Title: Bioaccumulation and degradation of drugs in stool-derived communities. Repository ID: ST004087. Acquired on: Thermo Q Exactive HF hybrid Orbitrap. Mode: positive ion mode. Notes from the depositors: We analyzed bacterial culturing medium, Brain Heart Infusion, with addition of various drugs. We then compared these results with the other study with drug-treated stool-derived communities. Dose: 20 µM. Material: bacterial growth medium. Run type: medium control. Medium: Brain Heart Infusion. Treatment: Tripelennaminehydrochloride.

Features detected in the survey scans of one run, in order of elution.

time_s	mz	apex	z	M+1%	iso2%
133	240.1706	1.2e6	-	-	-
133	88.0761	1.2e6	-	-	-
133	335.1457	9.8e5	-	-	-
133	346.2339	9.4e5	-	-	-
133	225.0869	8.2e5	-	-	-
133	302.1710	8.0e5	-	-	-
133	358.2086	7.7e5	-	-	-
133	441.2228	7.4e5	-	-	-
133	185.0921	7.3e5	-	-	-
133	259.1288	7.2e5	-	-	-
133	150.0583	5.9e5	-	-	-
133	145.1335	5.5e5	-	-	-
133	720.3817	5.3e5	-	-	-
133	250.1185	5.1e5	-	-	-
133	190.1074	4.8e5	-	-	-
133	477.2709	4.7e5	-	-	-
133	183.0763	4.7e5	-	-	-
133	552.2794	4.1e5	-	-	-
133	415.2188	4.0e5	-	-	-
133	144.1019	3.9e5	-	-	-
133	322.1392	3.7e5	-	-	-
133	338.1345	3.7e5	-	-	-
133	274.1396	3.6e5	-	-	-
133	264.2432	3.6e5	-	-	-
133	258.1449	3.3e5	-	-	-
133	689.4346	2.9e6	1	41	10
133	358.1427	2.4e6	1	16	-
133	404.1328	2.3e6	-	-	-
133	209.1285	1.4e6	-	-	-
133	140.0818	1.2e6	-	-	-
133	429.2344	1.1e6	-	-	-
133	484.3128	9.7e5	1	31	-
133	258.1337	9.3e5	-	-	-
133	199.1077	5.7e5	-	-	-
133	232.1291	5.2e5	-	-	-
133	132.5721	4.7e5	-	-	-
133	188.1393	4.3e5	-	-	-
133	273.1556	4.2e5	-	-	-
133	368.2177	3.6e5	-	-	-
133	132.5752	3.5e5	-	-	-
133	392.2181	3.4e5	-	-	-
133	266.1137	3.3e5	-	-	-
133	553.2989	3.3e5	-	-	-
133	344.1815	2.9e6	1	16	-
133	235.0747	1.9e6	-	-	-
133	225.1233	1.5e6	1	11	-
133	317.1818	1.1e6	-	-	-
133	279.6682	7.0e5	-	-	-
133	235.1440	6.5e5	-	-	-
133	653.3392	5.6e5	1	37	-
133	483.2874	4.5e5	2	75	-
133	291.1340	4.4e5	-	-	-
133	318.1657	3.8e5	-	-	-
133	189.1234	3.3e5	-	-	-
134	302.2074	3.0e6	1	18	-
134	419.2321	2.0e6	1	20	-
134	345.2209	1.6e6	2	39	-
134	203.1293	1.1e6	-	-	-
134	162.0761	8.9e5	-	-	-
134	232.1676	7.6e5	-	-	-
134	193.0971	6.9e5	-	-	-
134	219.0974	5.0e5	-	-	-
134	272.1238	4.4e5	-	-	-
134	214.0839	3.4e5	-	-	-
134	213.1002	3.2e5	-	-	-
134	343.1876	3.3e6	1	16	14
134	338.1822	2.3e6	1	16	-
134	233.1033	1.9e6	-	-	-
134	329.1498	1.2e6	-	-	-
134	279.0976	1.2e6	1	11	-
134	474.2349	9.9e5	1	27	-
134	228.1231	7.2e5	-	-	-
134	334.1397	6.1e5	-	-	-
134	136.0757	3.7e5	-	-	-
134	281.1130	3.2e5	-	-	-
134	496.2755	3.2e5	-	-	-
135	713.0669	3.3e6	1	11	77
135	711.0696	2.8e6	1	18	-
135	146.0811	1.7e6	-	-	-
135	709.0731	1.3e6	-	-	-
135	717.0610	1.2e6	-	-	-
135	226.1184	5.9e5	-	-	-
135	338.0501	5.0e5	-	-	-
135	719.0581	5.0e5	-	-	-
135	499.0576	4.9e5	-	-	-
135	446.0539	4.4e5	-	-	-
135	444.0568	4.0e5	-	-	-
135	340.0473	3.6e5	-	-	-
135	448.0510	3.2e5	-	-	-
135	707.0757	3.2e5	-	-	-
135	132.0656	2.4e6	-	-	-
135	247.1077	2.0e6	-	-	-
135	185.0555	1.1e6	-	-	-
135	130.0500	5.4e5	-	-	-
135	63.7899	4.9e5	-	-	-
135	445.3018	3.3e5	-	-	-
136	202.0822	2.7e6	-	-	-
136	160.1080	2.1e6	-	-	-
136	375.1910	1.2e6	-	-	-
136	336.1919	1.0e6	-	-	-
136	84.9116	9.4e5	-	-	-
136	213.0867	6.6e5	-	-	-
136	332.1272	6.5e5	-	-	-
136	261.1273	4.4e5	-	-	-
136	279.1373	4.7e6	1	12	-
136	216.0978	2.8e6	-	-	-
136	273.1916	1.9e6	-	-	-
136	253.0300	1.3e6	-	-	-
136	157.1084	1.2e6	-	-	-
136	199.0714	1.2e6	-	-	-
136	159.1240	1.1e6	-	-	-
136	167.0814	1.0e6	-	-	-
136	217.1180	9.5e5	-	-	-
136	490.2760	7.9e5	-	-	-
136	417.2161	6.3e5	-	-	-
136	237.1343	5.7e5	-	-	-
136	288.1555	5.2e5	-	-	-
136	427.2069	5.2e5	-	-	-
136	297.1558	4.5e5	-	-	-
136	256.1294	4.2e5	-	-	-
136	371.1924	4.2e5	-	-	-
136	180.1018	3.8e5	-	-	-
136	167.1177	3.7e5	-	-	-
136	321.1555	3.5e5	-	-	-
136	223.1072	3.2e5	-	-	-
136	229.0640	3.7e6	-	-	-
136	141.1022	3.4e6	-	-	-
136	227.1390	3.2e6	-	-	-
136	196.0967	2.0e6	-	-	-
136	121.0835	1.6e6	-	-	-
136	408.2236	1.4e6	-	-	-
136	287.1714	1.2e6	-	-	-
136	210.1005	1.1e6	-	-	-
136	125.0712	7.1e5	-	-	-
136	213.1596	5.8e5	-	-	-
136	86.9090	5.1e5	-	-	-
137	84.0811	3.4e6	-	-	-
137	260.1428	2.4e6	-	-	-
137	477.2378	1.5e6	-	-	-
137	269.1260	1.2e6	-	-	-
137	182.9850	9.3e5	-	-	-
137	189.1133	6.9e5	-	-	-
137	201.1234	5.6e5	-	-	-
137	461.2428	4.7e6	1	21	-
137	499.1984	2.4e6	-	-	-
137	114.8928	1.9e6	-	-	-
137	215.1389	1.0e6	-	-	-
137	354.9415	1.0e6	-	-	-
137	515.1936	9.1e5	-	-	-
137	96.3098	9.0e5	-	-	-
137	297.1325	7.8e5	-	-	-
137	601.3338	6.9e5	-	-	-
137	272.1605	5.3e5	-	-	-
137	146.0600	3.5e6	-	-	-
137	144.0808	2.9e6	-	-	-
137	210.1285	2.7e6	-	-	-
137	664.1909	2.3e6	-	-	-
137	159.0917	2.3e6	-	-	-
137	91.0546	2.1e6	-	-	-
137	553.3346	1.8e6	1	36	-
137	145.1083	1.8e6	-	-	-
137	121.0780	1.6e6	-	-	-
137	132.0803	1.5e6	-	-	-
137	206.0945	1.5e6	-	-	-
137	545.1179	1.4e6	-	-	-
137	409.1870	1.3e6	-	-	-
137	190.0861	1.2e6	-	-	-
137	192.0957	8.9e5	-	-	-
137	93.0702	8.8e5	-	-	-
137	486.0419	8.7e5	-	-	-
137	167.0581	8.0e5	-	-	-
137	537.1548	6.7e5	-	-	-
137	117.0580	6.5e5	-	-	-
137	104.0626	5.4e5	-	-	-
137	105.7987	5.4e5	-	-	-
137	359.2285	5.1e5	-	-	-
137	320.1719	4.8e5	-	-	-
137	211.1440	4.5e5	-	-	-
138	167.0832	4.5e6	-	-	-
138	484.0440	2.9e6	-	-	-
138	315.9304	1.5e6	-	-	-
138	353.1373	1.4e6	-	-	-
138	315.1815	1.2e6	-	-	-
138	77.0394	1.2e6	-	-	-
138	687.0786	1.0e6	-	-	-
138	166.6874	9.6e5	-	-	-
138	317.9282	8.8e5	-	-	-
138	607.1697	7.7e5	-	-	-
138	119.0731	7.5e5	-	-	-
138	60.4998	5.6e5	-	-	-
138	457.1961	3.6e6	-	-	-
138	130.0651	2.5e6	-	-	-
138	528.9941	2.1e6	-	-	-
138	404.1347	1.7e6	-	-	-
138	591.2903	1.6e6	-	-	-
138	437.2161	1.6e6	-	-	-
138	447.0307	1.4e6	-	-	-
138	602.3660	1.3e6	-	-	-
138	112.0508	1.2e6	-	-	-
138	207.1129	1.0e6	-	-	-
138	364.9700	7.8e5	-	-	-
138	60.4989	7.3e5	-	-	-
138	105.0702	4.7e5	-	-	-
139	131.1180	4.3e6	-	-	-
139	206.8859	4.2e6	-	-	-
139	409.9208	3.7e6	-	-	-
139	237.2074	3.7e6	-	-	-
139	282.0486	3.6e6	-	-	-
139	256.1675	2.4e6	-	-	-
139	252.0455	2.3e6	-	-	-
139	433.2446	2.2e6	-	-	-
139	124.9228	2.1e6	-	-	-
139	399.2601	2.0e6	-	-	-
139	244.0929	1.7e6	-	-	-
139	201.0888	1.3e6	-	-	-
139	254.0854	1.2e6	-	-	-
139	146.1651	1.2e6	-	-	-
139	117.1024	1.1e6	-	-	-
139	208.8841	1.0e6	-	-	-
139	411.9189	1.0e6	-	-	-
139	394.2084	7.9e5	-	-	-
139	79.9902	6.4e5	-	-	-
139	290.8473	3.8e6	-	-	-
139	471.2006	1.6e6	-	-	-
139	301.0950	1.3e6	-	-	-
139	114.0915	1.3e6	-	-	-
139	331.1166	1.1e6	-	-	-
139	377.0644	4.1e6	-	-	-
139	254.0537	4.0e6	-	-	-
139	427.2187	2.5e6	-	-	-
139	293.9732	1.3e6	-	-	-
139	292.8455	1.1e6	-	-	-
139	465.1749	1.1e6	-	-	-
139	249.1268	9.2e5	-	-	-
139	280.8183	8.2e5	-	-	-
139	469.1881	8.1e5	-	-	-
140	265.1118	4.2e6	-	-	-
140	524.3078	1.8e6	-	-	-
140	461.0255	1.6e6	-	-	-
140	459.8976	1.6e6	-	-	-
140	345.1840	1.6e6	-	-	-
140	87.0939	1.5e6	-	-	-
140	302.1498	1.3e6	-	-	-
140	377.9345	1.0e6	-	-	-
140	75.0323	9.4e5	-	-	-
140	403.1491	8.9e5	-	-	-
140	488.0962	5.4e5	-	-	-
140	173.1286	3.5e6	-	-	-
140	431.2322	1.5e6	-	-	-
141	209.1284	2.5e6	-	-	-
141	195.1605	2.0e6	-	-	-
141	305.0665	1.9e6	-	-	-
141	242.1612	1.8e6	-	-	-
141	227.1522	1.1e6	-	-	-
141	89.0600	6.2e5	-	-	-
141	300.0415	1.9e6	-	-	-
141	366.2022	9.0e5	-	-	-
141	548.3068	7.4e5	-	-	-
141	330.1660	4.2e6	-	-	-
141	295.1652	2.7e6	-	-	-
141	196.0969	2.2e6	-	-	-
141	550.7925	1.9e6	2	50	-
141	360.1917	1.9e6	-	-	-
141	618.2590	1.6e6	1	35	-
141	332.2179	1.3e6	-	-	-
141	230.1518	1.3e6	-	-	-
141	569.7701	1.1e6	-	-	-
141	359.2290	1.0e6	-	-	-
141	292.1654	1.0e6	-	-	-
141	227.1391	9.9e5	-	-	-
141	70.0660	9.4e5	-	-	-
141	391.2079	7.2e5	-	-	-
141	171.1128	7.2e5	-	-	-
141	656.2146	6.8e5	-	-	-
141	586.2625	6.7e5	-	-	-
141	327.1428	6.7e5	-	-	-
141	334.1788	6.6e5	-	-	-
141	243.0603	6.1e5	-	-	-
142	326.1477	3.4e6	-	-	-
142	203.2231	3.4e6	1	13	-
142	711.3605	1.7e6	2	81	-
142	370.1740	1.0e6	-	-	-
142	397.1847	7.6e5	-	-	-
142	213.1233	6.7e5	-	-	-
142	607.3812	5.7e5	-	-	-
142	313.1432	5.5e5	-	-	-
142	626.3082	5.1e5	-	-	-
142	368.1219	1.8e6	-	-	-
142	588.3504	1.5e6	1	33	-
142	239.1137	1.4e6	-	-	-
142	384.1893	1.3e6	-	-	-
142	631.3449	1.2e6	-	-	-
142	196.1808	7.0e5	-	-	-
142	669.3006	6.3e5	-	-	-
142	425.2759	5.2e5	-	-	-
143	144.1019	3.6e6	-	-	-
143	360.1321	3.0e6	-	-	-
143	182.0812	3.0e6	-	-	-
143	212.1393	2.1e6	-	-	-
143	461.2606	1.9e6	-	-	-
143	318.2023	1.9e6	-	-	-
143	839.4484	1.8e6	-	-	-
143	132.5281	1.7e6	-	-	-
143	131.6778	1.6e6	-	-	-
143	356.1583	1.4e6	-	-	-
143	358.1196	1.3e6	-	-	-
143	160.0969	1.3e6	-	-	-
143	270.1560	1.3e6	-	-	-
143	727.3913	6.5e5	-	-	-
143	260.0531	5.0e5	-	-	-
143	313.1275	3.6e6	-	-	-
143	346.2342	2.5e6	-	-	-
143	617.3293	2.3e6	-	-	-
143	547.2972	1.2e6	-	-	-
143	417.2341	8.8e5	-	-	-
143	403.2546	6.5e5	-	-	-
143	720.3753	6.2e5	-	-	-
143	553.2978	4.4e6	1	26	-
143	329.1820	4.2e6	-	-	-
143	275.1714	3.9e6	-	-	-
143	326.2073	3.7e6	-	-	-
143	320.1638	3.5e6	-	-	-
143	614.3059	1.9e6	-	-	-
143	591.2535	1.6e6	-	-	-
143	859.3951	1.6e6	-	-	-
143	104.0708	1.5e6	-	-	-
144	249.1267	4.4e6	-	-	-
144	257.1476	3.1e6	-	-	-
144	821.4405	2.3e6	-	-	-
144	281.1497	1.7e6	-	-	-
144	286.1396	1.1e6	-	-	-
144	443.2862	3.0e6	-	-	-
144	236.1623	1.7e6	-	-	-
145	462.3033	4.2e6	-	-	-
145	417.2708	1.1e6	-	-	-
145	117.7260	2.8e6	-	-	-
145	140.0682	1.9e6	-	-	-
145	187.1078	8.3e5	-	-	-
145	371.1926	8.2e5	-	-	-
145	62.0606	4.3e6	-	-	-
145	292.1654	3.7e6	-	-	-
145	70.0656	3.2e6	-	-	-
145	181.0970	3.2e6	-	-	-
145	405.2709	1.9e6	-	-	-
145	527.3190	1.2e6	-	-	-
146	635.3402	4.5e6	1	39	-
146	326.1478	2.7e6	-	-	-
146	300.1918	2.2e6	-	-	-
146	673.2950	1.6e6	-	-	-
146	600.2459	2.9e6	-	-	-
146	805.3909	2.5e6	-	-	-
146	510.3285	1.8e6	-	-	-
146	243.1087	1.6e6	-	-	-
146	876.4008	1.4e6	-	-	-
146	383.2288	1.2e6	-	-	-
146	751.3660	8.2e5	-	-	-
147	747.3384	3.2e6	1	37	-
147	417.2133	2.5e6	1	20	-
147	276.1344	2.4e6	-	-	-
147	518.2644	2.1e6	-	-	-
147	553.3346	2.1e6	-	-	-
147	224.1394	2.0e6	-	-	-
147	230.1579	1.8e6	-	-	-
147	146.0812	1.7e6	-	-	-
147	87.0267	1.5e6	-	-	-
147	389.2393	1.5e6	-	-	-
147	610.3557	1.4e6	-	-	-
147	254.1611	1.3e6	-	-	-
147	814.4562	1.3e6	-	-	-
147	736.4297	1.3e6	2	63	-
147	345.2134	1.2e6	-	-	-
147	419.7267	1.2e6	-	-	-
147	166.0533	8.9e5	-	-	-
147	148.0427	8.4e5	-	-	-
147	399.2601	8.0e5	-	-	-
147	157.1022	7.6e5	-	-	-
147	442.2663	7.0e5	-	-	-
147	235.1189	5.3e5	-	-	-
147	330.2136	4.4e5	-	-	-
147	213.1234	4.7e6	1	13	-
147	151.0579	3.2e6	-	-	-
147	242.1135	2.2e6	-	-	-
147	221.0921	2.1e6	-	-	-
147	429.2709	1.5e6	-	-	-
147	141.0819	1.4e6	-	-	-
147	61.0113	1.4e6	-	-	-
147	100.0760	1.3e6	-	-	-
147	151.0554	1.0e6	-	-	-
147	357.1770	7.9e5	-	-	-
147	314.2075	7.2e5	-	-	-
147	199.1887	6.7e5	-	-	-
147	382.2449	6.6e5	-	-	-
147	364.1884	6.3e5	-	-	-
147	112.1032	5.9e5	-	-	-
147	353.0290	5.5e5	-	-	-
147	456.2818	5.4e5	-	-	-
147	473.2976	5.1e5	-	-	-
147	74.0605	4.7e5	-	-	-
147	370.1743	4.5e5	-	-	-
147	345.1445	3.4e5	-	-	-
